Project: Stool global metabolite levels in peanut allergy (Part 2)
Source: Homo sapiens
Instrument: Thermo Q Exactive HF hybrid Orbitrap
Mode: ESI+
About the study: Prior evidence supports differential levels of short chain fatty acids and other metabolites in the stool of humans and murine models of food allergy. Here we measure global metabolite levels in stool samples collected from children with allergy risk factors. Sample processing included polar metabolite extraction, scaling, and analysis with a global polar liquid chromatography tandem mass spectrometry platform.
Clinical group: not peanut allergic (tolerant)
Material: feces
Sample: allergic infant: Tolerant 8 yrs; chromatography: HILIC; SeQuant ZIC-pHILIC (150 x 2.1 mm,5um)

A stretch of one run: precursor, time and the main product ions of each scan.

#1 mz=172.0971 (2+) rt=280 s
strong (>30%): 88.0764 126.0915 131.0817 172.0972
medium (5-30%): 70.0296 70.0659 84.0816 108.0814 130.0865 154.0862
weak (<5%): 98.0971 112.0761

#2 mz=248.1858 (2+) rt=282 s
strong (>30%): 135.1170 195.1383
medium (5-30%): 79.0549 93.0705 133.1015 177.1268 202.0716 213.1483 214.0728 215.0808 230.1031

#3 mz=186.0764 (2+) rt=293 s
strong (>30%): 112.0761 140.0707
medium (5-30%): 140.1070 186.0759
weak (<5%): 68.0503

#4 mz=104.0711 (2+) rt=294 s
strong (>30%): 62.0609 86.0607
medium (5-30%): 77.2953 104.0715
weak (<5%): 58.0659 74.0441 77.3004 86.3668

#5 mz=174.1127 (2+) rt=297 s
strong (>30%): 100.0762 128.1073 156.1021
medium (5-30%): 110.0967 174.1129

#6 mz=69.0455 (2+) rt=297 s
strong (>30%): 69.0456

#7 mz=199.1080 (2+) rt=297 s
strong (>30%): 70.0660 156.1022 181.0990 199.1083
medium (5-30%): 82.0660 94.0657 163.0867
weak (<5%): 108.0818 121.0766 182.0811

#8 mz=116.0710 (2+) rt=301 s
strong (>30%): 70.0659 98.0606 116.0710
medium (5-30%): 55.0188 55.0552 71.0500
weak (<5%): 56.0504 57.0344

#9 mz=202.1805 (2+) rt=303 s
strong (>30%): 202.1803
medium (5-30%): 62.0610 84.0814 102.0918
weak (<5%): 57.0710 58.0662 77.9453 80.5616 81.0705 83.9570 84.0051 85.0655 86.0970 86.3678 101.6108 112.6619 121.7939 184.0969

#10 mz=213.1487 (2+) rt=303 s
strong (>30%): 135.1170
medium (5-30%): 70.0659 79.0550 88.0765 91.0551 93.0704 107.0860 133.1013 149.1326 177.1029 177.1272 195.1135 195.1384 196.0609

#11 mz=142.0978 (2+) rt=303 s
strong (>30%): 72.0816 96.0814 142.0979
medium (5-30%): 55.0552 58.0660 69.0707 70.0660 98.0606 114.1029
weak (<5%): 86.0608 124.0761

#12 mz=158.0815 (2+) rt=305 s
strong (>30%): 112.0761 158.0814
medium (5-30%): 84.0451 140.0706
weak (<5%): 56.0503 84.0814 95.0495 98.0605 116.0709 130.0865

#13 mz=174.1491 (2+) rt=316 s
strong (>30%): 146.0602 174.1490
medium (5-30%): 58.0660 60.0817 100.0762 128.0497 128.0703 128.1072 132.0452 156.1020
weak (<5%): 114.0919

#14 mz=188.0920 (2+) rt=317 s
strong (>30%): 142.0320 170.0811 188.0917
medium (5-30%): 74.0609 80.0500 84.0448 100.0761 128.0709 142.0866 146.0602
weak (<5%): 56.0504 58.9959 70.0663 77.3714 80.6466 80.6795 80.6992 80.7347 80.7641 84.3499 84.4211 88.4551 88.5519 114.0552 118.0658 132.4140 146.0806 170.1173

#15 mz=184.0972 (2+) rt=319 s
strong (>30%): 166.0862 184.0966
medium (5-30%): 124.0755 138.0917 139.0392
weak (<5%): 94.0655 123.0685 138.0547

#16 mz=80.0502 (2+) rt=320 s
strong (>30%): 80.0502
weak (<5%): 53.0395

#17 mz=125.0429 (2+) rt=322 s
strong (>30%): 125.0431
medium (5-30%): 81.0536 97.0483
weak (<5%): 79.0380 80.0502 83.0612 84.0453 96.0450 107.0609

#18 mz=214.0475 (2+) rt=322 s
strong (>30%): 214.0507
medium (5-30%): 69.0342 76.6578 80.1044 83.6935 83.7835 83.7886 84.0448 98.0603 110.0603 125.0234 136.1209 168.0491 168.0655 168.1020 178.0869 196.0613 196.0980
weak (<5%): 70.0659 76.6688 81.0709 82.0659 83.7484 83.7746 87.7276 175.8460 179.9244 217.8622

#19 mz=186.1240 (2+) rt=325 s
strong (>30%): 112.0761 140.0707 186.1248
medium (5-30%): 68.0503 114.0666 140.1066

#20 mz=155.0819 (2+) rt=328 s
strong (>30%): 95.0610 137.0711 155.0816
medium (5-30%): 68.0503 109.0764

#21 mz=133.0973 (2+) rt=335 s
strong (>30%): 55.0551 72.0816 73.0404 73.0655 90.0920 98.0603 115.0867
medium (5-30%): 61.0406 74.0085 74.0471 77.2623 77.2972 77.9392 80.7352 80.7661 80.7802 84.3677 84.3943 84.4427 84.4891 84.4961 84.5385 88.4172 88.5308 92.7338 97.3158 107.8751 133.0971

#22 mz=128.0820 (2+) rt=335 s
strong (>30%): 58.0660 128.0820
medium (5-30%): 82.0659 100.0875

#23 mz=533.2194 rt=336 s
strong (>30%): 474.1479 533.2219
medium (5-30%): 473.1451
weak (<5%): 275.0912 276.0945

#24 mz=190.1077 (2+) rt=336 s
strong (>30%): 144.1020 144.1384 172.0972 190.1077
medium (5-30%): 67.0553 70.0661 84.0812 85.0655 102.0919 116.0498 116.0713 126.1278 148.0973 154.0862 162.0553 172.1336
weak (<5%): 58.0661 69.0706 72.0814

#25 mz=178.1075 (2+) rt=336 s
strong (>30%): 160.0970
medium (5-30%): 60.0453 72.0453 74.0609 88.0763 98.0605 100.0764 118.0870 130.0863 133.0319 136.0969 178.1076
weak (<5%): 58.0662 142.0870

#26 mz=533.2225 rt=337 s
strong (>30%): 474.1480 533.2222
medium (5-30%): 473.1447
weak (<5%): 276.0947

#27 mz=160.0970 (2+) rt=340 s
strong (>30%): 100.0762 114.0918 160.0972
medium (5-30%): 70.0659 86.0607 96.0814 98.0604 114.1280 130.0866 142.0865

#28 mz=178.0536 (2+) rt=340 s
strong (>30%): 160.0970
medium (5-30%): 60.0453 72.0452 74.0608 88.0763 100.0762 118.0866 130.0866 133.0319 136.0970
weak (<5%): 56.0504 98.0606 132.0843

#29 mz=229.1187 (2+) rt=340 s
strong (>30%): 70.0660 116.0709 229.1186
medium (5-30%): 86.0972 139.0866 200.1155 211.1088
weak (<5%): 182.1061

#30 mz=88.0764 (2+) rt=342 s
strong (>30%): 70.0660 88.0764
medium (5-30%): 53.0395 71.0499

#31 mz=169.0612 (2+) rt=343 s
strong (>30%): 152.0344
medium (5-30%): 78.0345 128.0497 146.0600 151.0587

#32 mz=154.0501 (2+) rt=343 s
strong (>30%): 154.0499
medium (5-30%): 110.0605 126.0553
weak (<5%): 53.0395 65.0392 67.0425 68.0140 78.0347 80.0504 82.0656 95.0248 96.0449 108.0449 113.0346 136.0507 136.0758 140.0340

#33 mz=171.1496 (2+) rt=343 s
strong (>30%): 58.0660 171.1493
medium (5-30%): 55.0553 72.0454 96.0813 125.1077 154.1226
weak (<5%): 72.0819 77.2057 77.9437 80.6761 89.0714 96.2270 107.8804 111.0810 113.1079 114.0916 125.0797 153.0756 153.1385

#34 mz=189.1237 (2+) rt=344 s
strong (>30%): 72.0816 86.0971
medium (5-30%): 55.0551 115.0508 171.0842 189.1242

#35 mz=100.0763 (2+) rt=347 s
strong (>30%): 100.0763
medium (5-30%): 56.0504
weak (<5%): 54.1233 55.0187 55.0551 58.0662 70.8397 70.8965 70.9103 72.0815 73.8641 73.8867 77.1102 77.1161 77.1342 77.1599 77.2137 80.5957 80.6007 80.6282 82.0657 83.0863 92.5216 97.1329 107.3045 107.8720 113.0269 113.1210

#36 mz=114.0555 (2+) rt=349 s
strong (>30%): 68.0503 96.0450 114.0555
medium (5-30%): 69.0342 69.0708 70.0296 77.8710 79.0550 85.0796 85.1099 86.0610 96.0814
weak (<5%): 62.2603 70.0661 71.4719 71.4952 74.5465 74.5663 74.5911 77.8188 77.8397 77.9189 77.9384 89.1167 93.4073 107.8820 108.3319 120.2389

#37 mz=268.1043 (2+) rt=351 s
strong (>30%): 136.0620
medium (5-30%): 268.1032

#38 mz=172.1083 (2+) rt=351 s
strong (>30%): 114.0666
medium (5-30%): 126.0915 172.1090
weak (<5%): 84.0816

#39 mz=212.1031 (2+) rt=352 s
strong (>30%): 58.0661 96.0689 109.0765 124.0868 166.0853 170.0925 184.0969
medium (5-30%): 59.0499 68.0502 70.0658 72.0816 80.0501 83.0607 88.0762 90.0920 94.0653 95.0609 123.0113 124.0757 126.1023 153.0655 166.0981 168.0686 168.1132 194.0793 194.0946
weak (<5%): 97.0764 107.0609

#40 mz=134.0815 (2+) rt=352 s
strong (>30%): 74.0609 92.0713 116.0709
medium (5-30%): 54.1286 56.0504 60.0455 70.5767 72.0453 76.7458 76.7727 76.8495 80.2246 80.3068 80.3153 80.3209 83.9091 83.9910 83.9969 84.0305 87.8532 87.9530 88.0223 88.0764 96.7398 101.6428 107.8843 112.6296 134.0815

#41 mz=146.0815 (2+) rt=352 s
strong (>30%): 128.0497 128.0705
medium (5-30%): 86.0606 129.0450 146.0816
weak (<5%): 91.0548 100.0763

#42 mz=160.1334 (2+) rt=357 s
strong (>30%): 100.0763
medium (5-30%): 114.0917 160.1333
weak (<5%): 60.0817

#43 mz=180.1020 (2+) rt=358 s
strong (>30%): 134.0966 180.1019
medium (5-30%): 112.0394 119.0732 120.0809 121.0889 162.0901
weak (<5%): 105.0701

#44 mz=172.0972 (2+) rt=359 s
strong (>30%): 114.0666
medium (5-30%): 126.0915 172.0963

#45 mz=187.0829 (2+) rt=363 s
strong (>30%): 115.0506 144.0769
medium (5-30%): 99.0559 151.0759 169.0493 169.0847 170.0563
weak (<5%): 56.0504 70.0660

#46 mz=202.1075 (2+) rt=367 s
strong (>30%): 184.0972 202.1077
medium (5-30%): 86.0970 156.0655 156.1021 184.0601
weak (<5%): 58.0659 70.0658 77.6971 81.0705 81.2832 81.3069 84.0452 86.0606 93.2299 96.2256 98.0604 100.0759 108.1499 110.0968 111.0447 112.0759 114.0547 116.0703 132.1823 136.0620 142.0505 160.0616

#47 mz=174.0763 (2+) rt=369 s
strong (>30%): 74.0607 114.0554 128.0709 156.0656 156.1019 174.0762
medium (5-30%): 55.0189 60.0454 97.0294 101.0239 138.0549 146.0598
weak (<5%): 69.0345 73.0294 87.0448

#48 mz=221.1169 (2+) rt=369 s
strong (>30%): 148.0619 149.0662
medium (5-30%): 90.0557 119.0357 120.0397 121.0510 122.0547 136.0614 137.0462 137.0663 160.0623 161.0657 186.0853 203.1119
weak (<5%): 59.0501

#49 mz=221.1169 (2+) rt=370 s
strong (>30%): 148.0618 149.0663
medium (5-30%): 59.0500 90.0557 119.0356 120.0396 121.0511 122.0546 136.0618 137.0664 160.0614 161.0661 186.0848 203.1122
weak (<5%): 60.0533 137.0467

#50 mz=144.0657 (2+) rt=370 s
strong (>30%): 98.0606 115.0506 144.0659
medium (5-30%): 70.0659

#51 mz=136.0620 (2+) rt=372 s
strong (>30%): 136.0620
medium (5-30%): 119.0355
weak (<5%): 92.0247 94.0407 108.0446
